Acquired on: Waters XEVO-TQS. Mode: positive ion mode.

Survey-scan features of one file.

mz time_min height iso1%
848.627 10.21 2.7e7 -
848.179 10.21 2.7e7 -
848.243 10.21 2.7e7 -
849.332 10.21 2.7e7 -
848.371 10.21 2.7e7 -
848.308 10.21 2.6e7 -
848.563 10.21 2.6e7 -
849.588 10.21 2.5e7 -
849.652 10.21 2.5e7 -
848.692 10.21 2.5e7 -
849.716 10.21 2.5e7 -
848.756 10.21 2.5e7 -
848.051 10.21 2.5e7 -
849.460 10.21 2.5e7 -
849.268 10.21 2.4e7 -
849.076 10.21 2.4e7 -
848.115 10.21 2.4e7 -
848.819 10.21 2.4e7 -
612.377 10.50 3.0e7 -
536.269 10.55 3.7e7 -
612.313 10.58 3.0e7 -
535.949 10.67 4.2e7 -
536.205 10.67 3.8e7 -
612.441 10.73 2.5e7 -
535.885 10.74 4.2e7 -
536.589 10.74 2.4e7 -
536.781 10.76 2.4e7 -
535.629 10.80 4.0e7 -
535.821 10.81 4.3e7 -
536.397 10.81 2.9e7 -
609.689 10.90 8.0e7 -
609.625 10.90 7.2e7 -
610.841 10.90 5.0e7 -
611.353 10.90 4.0e7 -
610.329 10.92 6.2e7 -
611.993 10.94 4.1e7 -
609.817 10.95 8.3e7 -
610.649 10.95 5.3e7 -
535.757 10.95 4.2e7 -
536.141 10.95 4.1e7 -
